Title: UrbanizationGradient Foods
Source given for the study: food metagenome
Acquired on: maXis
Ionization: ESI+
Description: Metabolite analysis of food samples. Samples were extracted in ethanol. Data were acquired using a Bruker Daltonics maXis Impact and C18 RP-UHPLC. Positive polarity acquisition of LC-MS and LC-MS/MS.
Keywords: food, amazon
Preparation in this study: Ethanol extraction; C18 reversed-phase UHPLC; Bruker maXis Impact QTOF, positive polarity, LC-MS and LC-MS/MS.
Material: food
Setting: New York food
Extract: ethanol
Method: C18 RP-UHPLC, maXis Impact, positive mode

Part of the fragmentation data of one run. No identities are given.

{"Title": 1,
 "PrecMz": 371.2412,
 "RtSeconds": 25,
 "moz": [118.0870, 194.1284, 195.1138, 196.1164, 254.1627, 255.1660],
 "rel": [367, 78, 535, 49, 999, 109]}

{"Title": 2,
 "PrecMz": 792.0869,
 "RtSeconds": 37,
 "moz": [171.0639, 172.0682, 622.0122, 644.0137, 645.0108],
 "rel": [999, 35, 36, 656, 137]}

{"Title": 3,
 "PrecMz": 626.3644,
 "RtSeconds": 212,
 "moz": [175.1202, 303.0516, 304.0539, 339.1694, 477.9918, 541.0128, 559.0193, 623.0317, 624.0340, 626.3610],
 "rel": [37, 128, 32, 35, 30, 91, 29, 999, 292, 331]}

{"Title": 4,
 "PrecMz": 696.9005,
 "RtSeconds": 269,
 "moz": [89.0599, 133.0861, 264.1236, 349.1789, 525.2897],
 "rel": [999, 690, 727, 899, 708]}

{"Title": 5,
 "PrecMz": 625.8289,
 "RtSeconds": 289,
 "moz": [455.9851, 477.9892, 478.9942, 540.0070, 541.0084, 558.0183, 559.0186, 622.0281, 623.0314, 624.0336],
 "rel": [26, 35, 27, 95, 74, 25, 29, 413, 999, 167]}

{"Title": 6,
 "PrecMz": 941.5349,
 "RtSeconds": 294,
 "moz": [136.0770, 181.0982, 197.1295, 231.1703, 292.1303, 421.1728, 441.3075, 730.3763, 730.9520, 941.5383],
 "rel": [497, 371, 279, 308, 999, 913, 320, 220, 215, 951]}

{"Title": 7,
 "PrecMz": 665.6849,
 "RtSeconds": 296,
 "moz": [226.1175, 228.1324, 251.1349, 355.1631, 454.2318, 540.0101, 603.2792, 622.0292, 623.0292, 662.3987],
 "rel": [142, 93, 77, 309, 98, 159, 64, 999, 163, 117]}

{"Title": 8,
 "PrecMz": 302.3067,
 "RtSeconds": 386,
 "moz": [88.0773, 106.0869, 258.2775, 284.2992, 285.2975, 302.3047],
 "rel": [57, 87, 50, 121, 49, 999]}

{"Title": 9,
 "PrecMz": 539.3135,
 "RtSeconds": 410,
 "moz": [104.1081, 146.9825, 184.0748, 337.2066, 337.2740, 473.1985, 483.2493, 484.2536, 502.3286, 539.3140],
 "rel": [364, 171, 44, 54, 149, 65, 999, 142, 92, 54]}

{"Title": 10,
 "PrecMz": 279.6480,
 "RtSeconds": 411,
 "moz": [104.1082, 112.9923, 125.0010, 131.0030, 136.9310, 154.9433, 162.9478, 180.9591, 184.0742, 198.9690],
 "rel": [628, 389, 376, 314, 424, 321, 260, 344, 999, 345]}

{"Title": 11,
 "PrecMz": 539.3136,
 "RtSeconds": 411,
 "moz": [86.0985, 104.1079, 146.9826, 337.2736, 473.1999, 483.2485, 484.2512, 502.3296, 537.3069, 539.3107],
 "rel": [37, 329, 186, 178, 75, 999, 155, 57, 37, 43]}

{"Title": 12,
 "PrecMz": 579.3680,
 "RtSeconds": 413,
 "moz": [271.1679, 272.1703, 301.1216, 301.1777, 302.1806, 303.1948, 319.1889, 320.1925],
 "rel": [355, 42, 23, 999, 157, 25, 130, 33]}

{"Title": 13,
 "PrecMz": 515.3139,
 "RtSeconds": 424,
 "moz": [104.1077, 146.9807, 184.0747, 313.2761, 459.1689, 459.2493, 460.2523, 485.7809, 515.3170],
 "rel": [249, 164, 134, 81, 72, 999, 180, 55, 76]}

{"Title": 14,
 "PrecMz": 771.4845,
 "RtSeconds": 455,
 "moz": [184.0736, 341.3064, 628.5420, 771.4859],
 "rel": [186, 25, 28, 999]}

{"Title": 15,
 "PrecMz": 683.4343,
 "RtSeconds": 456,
 "moz": [339.2112, 597.3323, 683.4326],
 "rel": [14, 16, 999]}

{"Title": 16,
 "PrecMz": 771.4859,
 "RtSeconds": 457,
 "moz": [184.0736, 339.2205, 341.3063, 771.4866],
 "rel": [240, 35, 33, 999]}

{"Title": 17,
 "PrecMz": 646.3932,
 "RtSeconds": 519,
 "moz": [309.2782, 644.0077, 646.3890],
 "rel": [131, 55, 999]}

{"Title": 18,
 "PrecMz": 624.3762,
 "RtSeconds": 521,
 "moz": [475.9945, 477.9886, 540.0062, 558.0161, 622.0284],
 "rel": [22, 42, 110, 35, 999]}

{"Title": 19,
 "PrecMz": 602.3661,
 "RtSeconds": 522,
 "moz": [309.2803, 310.2829, 602.3642],
 "rel": [117, 40, 999]}

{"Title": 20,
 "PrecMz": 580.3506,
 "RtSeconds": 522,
 "moz": [309.2800, 310.2802, 580.3511],
 "rel": [145, 59, 999]}

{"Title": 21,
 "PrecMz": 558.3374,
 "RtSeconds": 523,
 "moz": [309.2811, 310.2829, 558.3380],
 "rel": [133, 51, 999]}

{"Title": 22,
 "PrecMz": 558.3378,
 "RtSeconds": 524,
 "moz": [309.2792, 558.3370],
 "rel": [129, 999]}

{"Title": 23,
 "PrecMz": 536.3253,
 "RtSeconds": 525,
 "moz": [309.2769, 536.3257],
 "rel": [156, 999]}

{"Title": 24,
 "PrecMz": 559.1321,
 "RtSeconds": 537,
 "moz": [223.0654, 225.0569, 226.0453, 285.0116, 287.0034, 299.0670, 301.0581, 357.0672, 358.0717, 559.1316],
 "rel": [119, 65, 61, 49, 50, 46, 59, 128, 56, 999]}

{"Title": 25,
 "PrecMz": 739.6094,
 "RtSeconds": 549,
 "moz": [124.9993, 184.0751, 185.0770, 186.0790, 308.2944, 381.2997, 382.3007, 599.4991, 600.5116, 603.5337],
 "rel": [43, 999, 250, 72, 41, 875, 186, 193, 50, 58]}

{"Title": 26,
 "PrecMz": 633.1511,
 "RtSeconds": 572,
 "moz": [223.0662, 224.0626, 225.0539, 287.0064, 301.0571, 355.0702, 356.0710, 357.0688, 358.0674, 633.1492],
 "rel": [104, 48, 54, 50, 75, 122, 85, 163, 58, 999]}

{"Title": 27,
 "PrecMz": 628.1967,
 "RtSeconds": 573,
 "moz": [223.0647, 225.0430, 285.0116, 299.0627, 300.0630, 355.0710, 356.0700, 357.0680, 359.0298, 371.1034],
 "rel": [452, 243, 411, 456, 163, 999, 342, 179, 248, 212]}

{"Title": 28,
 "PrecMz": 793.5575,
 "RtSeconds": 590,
 "moz": [146.9862, 184.0739, 185.0770, 203.1793, 265.2520, 606.5547, 651.5347, 652.5381, 653.5421, 790.5339],
 "rel": [22, 999, 87, 28, 31, 30, 589, 207, 69, 23]}

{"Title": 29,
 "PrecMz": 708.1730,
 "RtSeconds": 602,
 "moz": [184.0737, 223.0655, 299.0691, 301.0577, 355.0687, 356.0708, 357.0686, 358.0641, 361.0254, 708.1685],
 "rel": [210, 42, 35, 41, 35, 63, 56, 48, 56, 999]}

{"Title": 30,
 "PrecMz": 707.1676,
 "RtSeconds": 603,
 "moz": [184.0744, 223.0634, 299.0633, 300.0609, 301.0610, 355.0700, 356.0698, 357.0704, 361.0269, 707.1674],
 "rel": [393, 71, 118, 62, 84, 156, 122, 159, 66, 999]}

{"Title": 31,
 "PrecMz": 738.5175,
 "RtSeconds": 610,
 "moz": [184.0739, 185.0727, 306.2766, 597.4909, 598.4940, 599.4935, 601.5187, 602.5182, 735.5292, 735.5719],
 "rel": [999, 75, 48, 681, 327, 89, 292, 76, 56, 77]}

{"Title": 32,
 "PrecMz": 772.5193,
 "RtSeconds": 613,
 "moz": [120.9678, 164.0079, 184.0730, 279.2708, 628.5342, 629.5505, 631.5086, 729.4803, 730.4802, 772.5195],
 "rel": [112, 240, 999, 111, 204, 184, 161, 403, 164, 529]}

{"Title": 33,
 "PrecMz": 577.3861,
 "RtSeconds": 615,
 "moz": [299.1975, 300.2039, 501.3358, 502.3354, 503.3420, 531.3425, 532.3484, 533.3433, 547.3843, 577.3870],
 "rel": [437, 93, 999, 342, 67, 762, 311, 58, 60, 275]}

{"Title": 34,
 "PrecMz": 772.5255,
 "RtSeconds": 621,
 "moz": [120.9686, 164.0094, 184.0738, 387.2897, 628.5345, 629.5469, 633.5083, 729.4799, 730.4883, 772.5220],
 "rel": [133, 276, 999, 805, 192, 129, 179, 501, 278, 527]}

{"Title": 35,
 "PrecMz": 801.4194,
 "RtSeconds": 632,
 "moz": [146.9825, 184.0748, 377.2651, 545.4536, 621.4883, 633.5055, 634.5114, 635.5135, 745.4772, 799.5457],
 "rel": [74, 123, 64, 67, 120, 999, 441, 68, 77, 60]}

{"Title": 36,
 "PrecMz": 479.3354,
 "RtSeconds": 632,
 "moz": [226.2177, 282.2818, 477.2802, 479.3342],
 "rel": [74, 77, 48, 999]}

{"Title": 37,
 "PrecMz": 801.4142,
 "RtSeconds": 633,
 "moz": [146.9829, 184.0734, 355.2830, 383.3183, 523.4700, 621.4873, 633.5065, 634.5079, 635.5115, 745.4797],
 "rel": [54, 79, 51, 56, 47, 124, 999, 447, 105, 69]}

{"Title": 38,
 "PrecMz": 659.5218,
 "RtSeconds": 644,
 "moz": [355.2843, 377.2650, 383.3192, 409.3310, 431.3199, 549.4892, 550.4856, 571.4683, 657.5106, 659.5211],
 "rel": [96, 65, 33, 59, 33, 126, 39, 43, 43, 999]}

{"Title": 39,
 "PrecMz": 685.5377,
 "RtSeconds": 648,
 "moz": [327.2550, 383.3134, 411.3418, 521.3810, 522.3857, 575.4996, 683.4182, 683.4631, 683.9571, 685.5318],
 "rel": [57, 69, 106, 999, 211, 72, 52, 52, 58, 575]}

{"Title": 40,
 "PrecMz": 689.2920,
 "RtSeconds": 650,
 "moz": [195.0865, 243.1611, 271.1887, 355.2851, 384.3173, 411.3466, 521.3820, 522.3854, 523.3863, 686.5430],
 "rel": [40, 35, 39, 34, 34, 59, 999, 314, 58, 102]}

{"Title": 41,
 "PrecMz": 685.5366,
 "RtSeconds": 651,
 "moz": [243.1590, 265.1374, 381.2992, 383.3147, 411.3470, 433.3294, 521.3795, 522.3873, 575.5084, 685.5359],
 "rel": [57, 52, 77, 110, 51, 51, 999, 225, 108, 821]}

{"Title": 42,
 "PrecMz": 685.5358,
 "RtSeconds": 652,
 "moz": [243.1590, 383.3155, 429.3016, 521.3785, 522.3857, 547.3955, 548.4017, 682.4943, 683.4433, 685.5366],
 "rel": [68, 55, 61, 476, 117, 172, 55, 55, 79, 999]}

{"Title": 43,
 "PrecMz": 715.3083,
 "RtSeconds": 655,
 "moz": [80.9486, 243.1590, 265.1458, 547.3976, 548.4025, 549.4009, 659.5198, 712.4916, 712.5504, 713.5476],
 "rel": [61, 62, 74, 999, 505, 94, 106, 66, 107, 59]}

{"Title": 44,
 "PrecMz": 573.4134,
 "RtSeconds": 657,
 "moz": [271.1924, 293.1772, 429.3000, 463.3752, 464.3801, 485.3537, 573.4115],
 "rel": [99, 75, 46, 146, 72, 65, 999]}

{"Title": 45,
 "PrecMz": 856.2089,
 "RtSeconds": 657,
 "moz": [184.0753, 299.0645, 355.0705, 356.0747, 357.0669, 358.0683, 373.0960, 685.5391, 686.5376, 856.2043],
 "rel": [284, 180, 259, 282, 279, 165, 134, 946, 574, 999]}

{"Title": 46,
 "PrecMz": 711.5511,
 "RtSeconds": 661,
 "moz": [184.0693, 409.3220, 429.2985, 623.5077, 645.5432, 646.5623, 708.4843, 709.4784, 711.5540],
 "rel": [47, 49, 72, 62, 101, 51, 75, 47, 999]}

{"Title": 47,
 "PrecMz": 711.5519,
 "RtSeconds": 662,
 "moz": [409.3208, 429.3002, 430.2995, 431.3140, 433.3201, 601.5123, 645.5520, 708.5015, 711.5553],
 "rel": [71, 51, 46, 53, 43, 47, 54, 52, 999]}

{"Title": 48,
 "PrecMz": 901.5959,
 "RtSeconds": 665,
 "moz": [475.2971, 562.4116, 591.3731, 707.4421, 901.5965],
 "rel": [56, 36, 36, 36, 999]}

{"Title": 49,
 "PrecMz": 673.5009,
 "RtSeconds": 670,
 "moz": [273.1882, 317.2063, 381.3027, 383.3079, 549.4114, 550.4083, 585.4492, 671.4848, 673.5011],
 "rel": [87, 55, 75, 60, 107, 50, 80, 232, 999]}

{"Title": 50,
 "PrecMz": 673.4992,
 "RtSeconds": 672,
 "moz": [273.1886, 319.2273, 327.2522, 353.2709, 411.3535, 549.4160, 550.4142, 585.4515, 671.4855, 673.5014],
 "rel": [52, 103, 56, 61, 58, 154, 83, 143, 195, 999]}

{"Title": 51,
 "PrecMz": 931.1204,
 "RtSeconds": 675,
 "moz": [99.0819, 475.3029, 533.3295, 549.4141, 591.3685, 649.4092, 707.4502, 765.5040, 881.5815, 931.1189],
 "rel": [52, 27, 38, 27, 30, 25, 43, 25, 42, 999]}

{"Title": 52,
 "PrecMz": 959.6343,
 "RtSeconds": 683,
 "moz": [200.1251, 707.4555, 708.4607, 765.5001, 823.5311, 959.6363],
 "rel": [37, 45, 44, 35, 48, 999]}

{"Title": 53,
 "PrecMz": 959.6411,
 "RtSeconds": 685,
 "moz": [591.3675, 649.4139, 707.4644, 957.1548, 957.6509, 959.6378],
 "rel": [32, 37, 54, 33, 35, 999]}

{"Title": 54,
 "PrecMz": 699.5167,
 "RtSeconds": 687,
 "moz": [291.1919, 317.2072, 383.3199, 443.2754, 561.4477, 562.4660, 563.4270, 564.4351, 613.4912, 699.5184],
 "rel": [120, 105, 108, 83, 188, 100, 162, 80, 69, 999]}

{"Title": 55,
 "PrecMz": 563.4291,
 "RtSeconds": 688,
 "moz": [127.1143, 299.2193, 313.2368, 369.3026, 397.3334, 425.3729, 560.5259, 561.3370, 561.4308, 563.4285],
 "rel": [82, 74, 81, 75, 65, 75, 74, 66, 69, 999]}

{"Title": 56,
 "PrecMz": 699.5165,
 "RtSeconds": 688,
 "moz": [317.2079, 319.2267, 383.3139, 445.2917, 561.4494, 563.4279, 611.4633, 612.4697, 613.4800, 699.5174],
 "rel": [150, 86, 92, 70, 75, 80, 78, 57, 67, 999]}

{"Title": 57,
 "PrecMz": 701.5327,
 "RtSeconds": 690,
 "moz": [317.2077, 319.2233, 383.3182, 443.2754, 563.4254, 564.4366, 639.4973, 640.4980, 699.5187, 701.5316],
 "rel": [107, 93, 77, 85, 242, 83, 192, 77, 999, 928]}

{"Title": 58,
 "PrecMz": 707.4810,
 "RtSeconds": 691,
 "moz": [184.0747, 325.2191, 639.4948, 640.4974, 641.4984, 647.5285, 648.5229, 705.4536, 705.5416, 705.7955],
 "rel": [77, 23, 999, 405, 109, 32, 33, 22, 36, 44]}

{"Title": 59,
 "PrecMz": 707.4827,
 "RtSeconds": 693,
 "moz": [80.9486, 184.0753, 639.4952, 640.4989, 641.4999, 647.5206, 648.5204, 705.5073, 705.5526, 705.8013],
 "rel": [64, 105, 999, 385, 68, 102, 78, 63, 44, 45]}

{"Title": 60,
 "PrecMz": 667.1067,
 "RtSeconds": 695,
 "moz": [355.2916, 423.2632, 591.3715, 651.4303, 651.7584, 664.4568, 665.5325, 667.1032],
 "rel": [49, 63, 52, 70, 95, 56, 70, 999]}
